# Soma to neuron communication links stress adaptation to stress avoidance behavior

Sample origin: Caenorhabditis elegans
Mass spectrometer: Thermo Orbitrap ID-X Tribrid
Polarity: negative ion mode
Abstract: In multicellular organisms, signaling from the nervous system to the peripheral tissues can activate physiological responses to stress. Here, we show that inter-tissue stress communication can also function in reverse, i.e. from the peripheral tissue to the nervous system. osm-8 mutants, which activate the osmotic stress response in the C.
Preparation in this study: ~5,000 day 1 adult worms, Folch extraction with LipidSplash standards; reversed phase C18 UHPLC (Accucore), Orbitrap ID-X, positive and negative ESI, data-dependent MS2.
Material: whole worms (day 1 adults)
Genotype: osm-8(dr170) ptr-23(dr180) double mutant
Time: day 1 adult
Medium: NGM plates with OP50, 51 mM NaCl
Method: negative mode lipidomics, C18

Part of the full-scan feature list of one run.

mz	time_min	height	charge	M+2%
485.2752	16.59	5.2e4	-	-
374.1898	16.62	8.4e4	-	-
397.2228	16.62	6.9e4	-	-
289.1655	16.62	6.9e4	-	-
776.4168	16.64	2.1e5	-	-
892.5648	16.64	1.1e5	-	-
515.3223	16.64	7.5e4	-	-
591.3384	16.64	5.8e4	-	-
416.2366	16.64	4.6e4	-	-
309.2798	16.64	4.4e4	-	-
346.1585	16.64	4.4e4	-	-
1370.1546	16.67	3.3e5	1	58
844.6497	16.67	2.2e5	-	-
732.5995	16.67	1.2e5	-	-
786.6456	16.69	3.2e5	1	-
814.6401	16.69	1.8e5	-	-
808.5852	16.69	1.8e5	1	-
927.6776	16.69	1.7e5	1	-
686.5933	16.69	1.4e5	-	-
724.6208	16.69	9.8e4	-	-
551.3071	16.69	4.2e4	-	-
639.5205	16.72	1.8e5	1	-
626.5475	16.72	1.6e5	-	-
743.6400	16.72	1.2e5	-	-
664.5884	16.72	1.1e5	-	-
879.7030	16.72	6.6e4	-	-
466.3102	16.72	5.8e4	-	-
907.7107	16.74	2.5e5	1	-
840.5726	16.74	1.6e5	1	-
301.2171	16.74	6.8e4	-	-
403.2698	16.74	6.3e4	-	-
289.9981	16.74	6.3e4	-	-
387.2749	16.74	5.1e4	-	-
411.2021	16.74	5.0e4	-	-
565.2864	16.74	4.4e4	-	-
359.2435	16.74	4.4e4	-	-
403.1970	16.77	2.2e5	-	-
727.5729	16.77	1.3e5	-	-
820.5338	16.77	1.2e5	-	-
668.5102	16.77	1.1e5	-	-
549.2916	16.77	8.1e4	-	-
463.2545	16.77	7.7e4	-	-
281.1394	16.77	6.9e4	-	-
360.1743	16.77	6.8e4	-	-
483.3324	16.77	6.2e4	-	-
509.2602	16.77	6.1e4	-	-
411.3477	16.77	5.5e4	-	-
331.2126	16.77	5.4e4	-	-
441.2126	16.77	5.2e4	-	-
353.1602	16.77	5.0e4	-	-
431.2647	16.77	4.8e4	-	-
551.2708	16.77	4.8e4	-	-
448.2265	16.77	4.2e4	-	-
834.6223	16.79	2.8e5	-	-
1490.1530	16.79	2.0e5	1	-
887.6815	16.79	1.8e5	-	-
730.6302	16.79	1.3e5	-	-
940.6695	16.79	8.6e4	-	-
383.1707	16.79	8.5e4	-	-
499.2547	16.79	6.9e4	-	-
335.1710	16.79	6.7e4	-	-
267.1601	16.79	6.5e4	-	-
545.2600	16.79	6.2e4	-	-
589.3228	16.79	5.5e4	-	-
323.1498	16.79	5.4e4	-	-
429.2854	16.79	5.4e4	-	-
334.1588	16.79	5.3e4	-	-
325.2748	16.79	5.1e4	-	-
315.2176	16.79	4.9e4	-	-
301.0928	16.79	4.9e4	-	-
507.2809	16.79	4.5e4	-	-
459.2960	16.79	4.3e4	-	-
605.3175	16.79	4.3e4	-	-
513.3066	16.79	4.2e4	-	-
309.1344	16.79	4.2e4	-	-
573.2916	16.79	4.1e4	-	-
608.5621	16.82	2.0e5	-	-
671.5580	16.82	1.8e5	-	-
1485.1430	16.82	1.5e5	1	-
310.2023	16.82	1.0e5	-	-
399.2748	16.82	7.7e4	-	-
595.5417	16.82	7.7e4	-	-
441.2491	16.82	7.4e4	-	-
519.3171	16.82	6.2e4	-	-
473.2022	16.82	6.1e4	-	-
1461.1453	16.82	6.0e4	-	-
349.1865	16.82	5.9e4	-	-
531.2444	16.82	5.8e4	-	-
357.2643	16.82	4.7e4	-	-
573.3278	16.82	4.6e4	-	-
545.3329	16.82	4.2e4	-	-
559.3488	16.82	4.1e4	-	-
369.2828	16.82	4.1e4	-	-
427.2697	16.82	4.0e4	-	-
874.6530	16.85	2.9e5	1	-
848.6372	16.85	2.4e5	1	-
703.5518	16.85	1.6e5	-	-
793.5702	16.85	1.5e5	1	-
343.2487	16.85	7.3e4	-	-
383.2072	16.85	6.4e4	-	-
547.3123	16.85	6.3e4	-	-
487.2183	16.85	6.2e4	-	-
535.3122	16.85	5.9e4	-	-
257.2396	16.85	5.3e4	-	-
561.3281	16.85	4.9e4	-	-
481.2288	16.85	4.5e4	-	-
397.2590	16.85	4.4e4	-	-
478.2374	16.85	4.4e4	-	-
469.3531	16.85	4.3e4	-	-
559.2757	16.85	4.2e4	-	-
483.3689	16.85	4.0e4	-	-
957.6871	16.87	3.0e5	1	18
878.6601	16.87	1.0e5	-	-
341.2693	16.87	7.5e4	-	-
353.1966	16.87	7.0e4	-	-
894.5806	16.87	6.9e4	-	-
325.1292	16.87	5.6e4	-	-
445.2804	16.87	5.2e4	-	-
411.3113	16.87	5.0e4	-	-
271.0823	16.87	4.7e4	-	-
375.2385	16.87	4.4e4	-	-
290.9686	16.87	3.9e4	-	-
796.5853	16.90	2.5e5	1	-
577.2864	16.90	4.5e4	-	-
743.6067	16.92	2.4e5	1	-
746.5702	16.92	1.7e5	-	-
882.6583	16.92	1.5e5	1	-
893.6671	16.95	3.0e5	-	-
972.6954	16.95	3.0e5	1	-
866.6481	16.95	2.3e5	-	-
694.5257	16.95	8.0e4	-	-
437.2389	16.97	5.3e4	-	-
258.1427	16.97	4.0e4	-	-
376.1691	16.97	3.9e4	-	-
822.6009	17.00	2.8e5	-	-
798.5626	17.00	9.3e4	-	-
782.5599	17.00	9.1e4	-	-
989.7138	17.00	7.7e4	-	-
413.2905	17.00	6.0e4	-	-
281.1758	17.00	4.4e4	-	-
299.0061	17.00	4.2e4	-	-
314.0098	17.00	3.9e4	-	-
838.5932	17.02	2.7e5	1	-
583.5670	17.02	2.6e5	-	-
655.5070	17.02	9.0e4	-	-
682.5261	17.02	8.2e4	1	-
613.5045	17.02	6.1e4	-	-
358.1949	17.02	4.7e4	-	-
258.1062	17.02	4.4e4	-	-
283.2558	17.02	4.1e4	-	-
317.9766	17.02	3.9e4	-	-
757.6188	17.05	2.3e5	-	-
995.7268	17.05	8.3e4	-	-
798.6006	17.05	6.3e4	-	-
305.0229	17.05	6.0e4	-	-
929.6923	17.07	5.8e4	-	-
681.5580	17.10	1.7e5	-	-
656.5102	17.10	6.2e4	-	-
768.5908	17.12	9.3e4	-	-
741.5672	17.12	8.0e4	-	-
709.6180	17.12	6.4e4	-	-
854.5882	17.15	3.1e5	-	-
884.6734	17.15	1.2e5	-	-
876.6599	17.15	1.0e5	-	-
900.6685	17.18	1.4e5	-	-
311.1499	17.18	9.9e4	-	-
301.0929	17.18	4.0e4	-	-
810.6007	17.20	3.1e5	1	-
1396.1700	17.20	1.9e5	-	-
443.2472	17.20	1.8e5	-	-
878.8165	17.20	1.7e5	1	-
847.6893	17.20	1.3e5	-	-
780.6355	17.20	1.1e5	-	-
752.5500	17.20	9.8e4	-	-
638.5722	17.20	7.9e4	-	-
270.2519	17.20	7.5e4	-	-
330.1639	17.20	4.8e4	-	-
686.6215	17.23	2.9e5	-	-
906.8477	17.23	2.9e5	1	-
698.5931	17.23	2.7e5	1	-
714.5878	17.23	2.6e5	-	-
711.5887	17.23	2.5e5	1	-
710.5932	17.23	2.2e5	-	-
752.6036	17.23	2.1e5	-	-
780.5656	17.23	1.8e5	-	-
665.5834	17.23	1.5e5	-	-
712.6089	17.23	1.5e5	-	-
740.6036	17.23	1.5e5	-	-
862.6534	17.23	1.4e5	-	-
762.5912	17.23	1.3e5	-	-
453.2337	17.23	1.0e5	-	-
280.2362	17.23	7.6e4	-	-
742.6199	17.23	6.4e4	-	-
782.6503	17.25	3.2e5	1	-
313.0784	17.25	1.8e5	-	-
305.2485	17.25	7.0e4	-	-
416.0218	17.25	7.0e4	-	-
730.5470	17.28	2.1e5	-	-
705.5671	17.28	1.4e5	-	-
877.7003	17.28	1.3e5	-	-
